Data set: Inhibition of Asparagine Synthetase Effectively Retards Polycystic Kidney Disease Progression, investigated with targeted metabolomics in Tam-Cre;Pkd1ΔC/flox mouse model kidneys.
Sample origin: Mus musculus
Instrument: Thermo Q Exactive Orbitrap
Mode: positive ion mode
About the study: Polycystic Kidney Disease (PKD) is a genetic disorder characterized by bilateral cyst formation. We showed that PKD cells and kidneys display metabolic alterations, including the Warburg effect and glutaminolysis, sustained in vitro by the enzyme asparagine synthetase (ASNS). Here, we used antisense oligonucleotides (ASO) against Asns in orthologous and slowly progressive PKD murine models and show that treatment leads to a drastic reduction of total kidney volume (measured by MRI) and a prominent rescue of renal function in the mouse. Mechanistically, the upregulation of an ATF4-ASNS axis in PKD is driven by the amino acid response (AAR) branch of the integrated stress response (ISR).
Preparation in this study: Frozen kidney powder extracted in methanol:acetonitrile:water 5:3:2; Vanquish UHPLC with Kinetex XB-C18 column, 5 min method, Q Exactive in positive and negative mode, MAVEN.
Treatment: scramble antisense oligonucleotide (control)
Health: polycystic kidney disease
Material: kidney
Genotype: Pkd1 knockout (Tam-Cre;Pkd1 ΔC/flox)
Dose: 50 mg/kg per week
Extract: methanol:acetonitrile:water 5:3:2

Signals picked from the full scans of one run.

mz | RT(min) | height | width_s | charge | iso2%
112.520 | 4.03 | 6.7e5 | 4 | - | -
141.995 | 4.03 | 4.9e5 | 12 | - | -
182.991 | 4.03 | 3.4e5 | 3 | - | -
155.987 | 4.03 | 2.3e5 | 4 | - | -
659.825 | 4.03 | 2.0e5 | 2 | - | -
69.994 | 4.03 | 9.1e4 | 3 | - | -
227.944 | 4.03 | 8.6e4 | 2 | - | -
90.507 | 4.03 | 1.7e6 | 4 | - | -
107.020 | 4.03 | 4.9e5 | 2 | - | -
117.028 | 4.03 | 4.0e5 | 2 | - | -
184.989 | 4.03 | 1.7e5 | 3 | - | -
153.998 | 4.03 | 1.5e5 | 2 | - | -
123.040 | 4.03 | 1.1e5 | 8 | - | -
130.979 | 4.03 | 9.0e4 | 9 | - | -
113.029 | 4.04 | 2.4e5 | 4 | - | -
714.727 | 4.04 | 2.0e5 | 2 | - | -
121.966 | 4.04 | 1.3e5 | 3 | - | -
114.961 | 4.04 | 1.2e5 | 4 | - | -
106.520 | 4.04 | 1.1e5 | 5 | - | -
105.520 | 4.04 | 8.6e5 | 5 | - | -
138.480 | 4.04 | 5.6e5 | 9 | - | -
98.015 | 4.04 | 5.0e5 | 2 | - | -
131.023 | 4.04 | 1.7e5 | 2 | - | -
89.003 | 4.04 | 1.6e5 | 3 | - | -
91.028 | 4.04 | 1.2e5 | 3 | - | -
110.542 | 4.04 | 1.2e5 | 2 | - | -
193.999 | 4.04 | 9.6e4 | 3 | - | -
98.515 | 4.05 | 8.0e5 | 1 | - | -
119.517 | 4.05 | 1.6e5 | 4 | - | -
277.860 | 4.05 | 1.2e5 | 4 | - | -
135.970 | 4.05 | 8.4e4 | 1 | - | -
98.016 | 4.05 | 2.6e5 | 4 | - | -
96.011 | 4.05 | 1.6e5 | 1 | - | -
191.001 | 4.05 | 1.5e5 | 8 | - | -
98.014 | 4.06 | 6.2e5 | 1 | - | -
119.029 | 4.06 | 4.1e5 | 6 | - | -
98.509 | 4.06 | 3.2e5 | 3 | - | -
100.014 | 4.06 | 2.9e5 | 6 | - | -
91.009 | 4.06 | 1.7e5 | 1 | - | -
78.501 | 4.06 | 1.0e5 | 5 | - | -
145.990 | 4.06 | 9.7e4 | 2 | - | -
90.507 | 4.06 | 1.4e6 | 5 | - | -
187.958 | 4.06 | 9.2e4 | 5 | - | -
402.821 | 4.06 | 8.1e4 | 1 | - | -
98.014 | 4.06 | 6.1e5 | 3 | - | -
168.484 | 4.06 | 2.2e5 | 4 | - | -
154.995 | 4.06 | 1.8e5 | 4 | - | -
78.999 | 4.06 | 1.4e5 | 5 | - | -
200.991 | 4.06 | 1.0e5 | 1 | - | -
184.986 | 4.07 | 2.0e6 | 5 | - | -
112.520 | 4.07 | 6.4e5 | 4 | - | -
404.816 | 4.07 | 1.7e5 | 12 | - | -
70.013 | 4.07 | 1.4e5 | 6 | - | -
132.978 | 4.07 | 1.0e5 | 7 | - | -
83.038 | 4.07 | 8.8e4 | 5 | - | -
137.483 | 4.07 | 8.6e4 | 3 | - | -
199.949 | 4.07 | 8.1e4 | 5 | - | -
179.991 | 4.07 | 7.8e4 | 2 | - | -
81.521 | 4.07 | 6.4e5 | 5 | - | -
107.020 | 4.07 | 2.9e5 | 1 | - | -
131.035 | 4.07 | 2.0e5 | 2 | - | -
173.985 | 4.07 | 1.4e5 | 9 | - | -
261.491 | 4.07 | 1.2e5 | 5 | - | -
224.465 | 4.07 | 1.1e5 | 5 | - | -
295.871 | 4.07 | 1.0e5 | 2 | - | -
156.994 | 4.07 | 8.2e4 | 8 | - | -
115.968 | 4.07 | 8.2e4 | 2 | - | -
111.023 | 4.08 | 2.8e5 | 3 | - | -
101.012 | 4.08 | 1.5e5 | 3 | - | -
72.937 | 4.08 | 1.3e5 | 4 | - | -
79.018 | 4.08 | 9.0e4 | 3 | - | -
143.959 | 4.08 | 2.2e5 | 4 | - | -
111.022 | 4.08 | 1.8e5 | 3 | - | -
217.003 | 4.08 | 9.8e4 | 17 | - | -
144.982 | 4.09 | 1.6e6 | 4 | - | -
111.522 | 4.09 | 1.1e6 | 9 | - | -
182.980 | 4.09 | 1.4e5 | 2 | - | -
120.026 | 4.09 | 1.2e5 | 4 | - | -
174.957 | 4.09 | 8.5e4 | 3 | - | -
186.956 | 4.09 | 1.6e6 | 4 | - | -
182.988 | 4.09 | 3.7e5 | 2 | - | -
182.992 | 4.09 | 1.1e5 | 2 | - | -
200.990 | 4.10 | 1.1e5 | 2 | - | -
102.128 | 4.10 | 1.0e5 | 6 | - | -
124.978 | 4.10 | 8.5e4 | 6 | - | -
111.018 | 4.10 | 8.1e4 | 10 | - | -
143.040 | 4.10 | 1.9e5 | 9 | - | -
184.989 | 4.10 | 9.1e4 | 4 | - | -
93.004 | 4.10 | 8.3e4 | 4 | - | -
146.973 | 4.10 | 8.0e4 | 5 | - | -
74.096 | 4.10 | 3.4e5 | 13 | - | -
98.014 | 4.10 | 3.4e5 | 2 | - | -
107.020 | 4.10 | 2.9e5 | 3 | - | -
258.886 | 4.10 | 9.7e4 | 12 | - | -
88.509 | 4.11 | 2.2e6 | 4 | - | -
186.956 | 4.11 | 1.9e6 | 2 | 1 | -
171.993 | 4.11 | 1.5e6 | 5 | - | -
176.972 | 4.11 | 1.1e6 | 7 | - | -
276.897 | 4.11 | 4.8e5 | 16 | - | -
227.983 | 4.11 | 3.4e5 | 12 | - | -
159.962 | 4.11 | 1.8e5 | 18 | - | -
155.987 | 4.11 | 1.2e5 | 3 | - | -
69.994 | 4.11 | 9.1e4 | 4 | - | -
304.892 | 4.11 | 6.2e5 | 14 | - | -
110.018 | 4.11 | 5.8e5 | 5 | - | -
147.970 | 4.11 | 5.4e5 | 7 | - | -
299.913 | 4.11 | 3.0e5 | 13 | - | -
98.016 | 4.11 | 2.5e5 | 3 | - | -
156.976 | 4.11 | 2.4e5 | 4 | - | -
247.468 | 4.11 | 1.3e5 | 3 | - | -
294.863 | 4.11 | 1.2e5 | 14 | - | -
89.011 | 4.12 | 1.8e5 | 6 | - | -
278.897 | 4.12 | 9.1e4 | 3 | - | -
329.919 | 4.12 | 9.1e4 | 3 | - | -
288.889 | 4.12 | 8.6e4 | 4 | - | -
197.992 | 4.12 | 1.5e5 | 12 | - | -
169.998 | 4.13 | 1.1e5 | 18 | - | -
302.896 | 4.13 | 1.0e5 | 7 | - | -
69.495 | 4.13 | 8.2e4 | 4 | - | -
199.988 | 4.13 | 2.1e6 | 16 | 1 | -
105.520 | 4.13 | 5.5e5 | 2 | - | -
74.096 | 4.13 | 3.5e5 | 7 | - | -
217.998 | 4.13 | 1.4e5 | 14 | - | -
101.012 | 4.13 | 1.4e5 | 3 | - | -
119.517 | 4.13 | 1.0e5 | 4 | - | -
90.507 | 4.14 | 8.7e5 | 1 | - | -
133.975 | 4.14 | 1.4e5 | 4 | - | -
155.987 | 4.14 | 1.1e5 | 4 | - | -
108.518 | 4.14 | 1.7e5 | 3 | - | -
100.014 | 4.15 | 2.6e5 | 12 | - | -
72.937 | 4.15 | 1.0e5 | 4 | - | -
184.986 | 4.15 | 1.2e6 | 11 | - | -
128.951 | 4.15 | 2.6e5 | 20 | - | -
171.993 | 4.16 | 1.6e6 | 5 | 1 | -
110.519 | 4.16 | 7.0e5 | 4 | - | -
107.020 | 4.16 | 3.3e5 | 4 | - | -
143.959 | 4.16 | 1.7e5 | 3 | - | -
114.972 | 4.16 | 3.2e5 | 12 | - | -
224.992 | 4.16 | 8.5e4 | 8 | - | -
148.977 | 4.17 | 6.1e5 | 24 | - | -
117.028 | 4.17 | 1.2e5 | 2 | - | -
116.962 | 4.17 | 8.2e4 | 35 | - | -
88.509 | 4.17 | 1.9e6 | 9 | - | -
98.014 | 4.17 | 2.7e5 | 2 | - | -
117.024 | 4.17 | 1.2e5 | 1 | - | -
176.972 | 4.18 | 1.2e6 | 3 | - | -
105.520 | 4.18 | 5.2e5 | 1 | - | -
110.024 | 4.18 | 1.6e5 | 3 | - | -
98.510 | 4.18 | 3.4e5 | 3 | - | -
112.520 | 4.18 | 2.7e5 | 5 | - | -
91.028 | 4.19 | 9.8e4 | 3 | - | -
83.536 | 4.19 | 9.3e4 | 3 | - | -
68.993 | 4.19 | 1.1e6 | 2 | - | -
91.505 | 4.19 | 3.4e5 | 5 | - | -
97.969 | 4.19 | 7.9e4 | 2 | - | -
77.999 | 4.20 | 1.3e6 | 4 | - | -
101.012 | 4.20 | 9.5e4 | 7 | - | -
143.959 | 4.20 | 1.2e5 | 5 | - | -
118.528 | 4.21 | 1.9e6 | 3 | - | -
115.964 | 4.21 | 6.9e5 | 14 | - | -
117.028 | 4.21 | 1.4e5 | 1 | - | -
162.998 | 4.21 | 1.4e5 | 23 | - | -
172.996 | 4.21 | 7.9e4 | 7 | - | -
186.956 | 4.22 | 1.6e6 | 1 | - | -
112.528 | 4.23 | 1.2e6 | 4 | - | -
90.507 | 4.23 | 9.0e5 | 8 | - | -
101.071 | 4.23 | 8.6e4 | 2 | - | -
191.001 | 4.23 | 9.4e4 | 6 | - | -
113.029 | 4.24 | 1.3e5 | 4 | - | -
109.524 | 4.24 | 1.5e5 | 4 | - | -
68.993 | 4.25 | 8.6e5 | 6 | - | -
112.520 | 4.25 | 2.3e5 | 3 | - | -
108.518 | 4.26 | 1.3e5 | 3 | - | -
118.528 | 4.26 | 1.8e6 | 2 | - | -
112.018 | 4.27 | 2.1e6 | 1 | - | -
119.029 | 4.27 | 2.3e5 | 7 | - | -
117.028 | 4.27 | 8.4e4 | 2 | - | -
113.029 | 4.28 | 8.4e4 | 2 | - | -
143.959 | 4.28 | 1.0e5 | 3 | - | -
158.003 | 4.29 | 6.3e5 | 2 | - | -
116.524 | 4.29 | 2.6e5 | 8 | - | -
187.959 | 4.29 | 8.8e4 | 4 | - | -
97.515 | 4.29 | 2.0e6 | 2 | - | -
176.972 | 4.29 | 9.3e5 | 1 | 1 | -
119.029 | 4.29 | 1.6e5 | 2 | - | -
112.520 | 4.30 | 1.6e5 | 3 | - | -
107.020 | 4.32 | 2.1e5 | 2 | - | -
176.972 | 4.32 | 8.1e5 | 3 | - | -
158.003 | 4.32 | 6.8e5 | 1 | - | -
118.528 | 4.33 | 1.3e6 | 4 | - | -
77.999 | 4.33 | 9.8e5 | 4 | - | -
112.018 | 4.33 | 1.5e6 | 2 | - | -
90.507 | 4.33 | 6.4e5 | 1 | - | -
119.029 | 4.33 | 1.5e5 | 7 | - | -
143.959 | 4.33 | 1.0e5 | 2 | - | -
113.029 | 4.33 | 8.8e4 | 3 | - | -
199.988 | 4.34 | 9.6e5 | 16 | - | -
90.507 | 4.35 | 7.0e5 | 1 | - | -
68.993 | 4.35 | 6.4e5 | 2 | - | -
97.515 | 4.36 | 1.7e6 | 6 | - | -
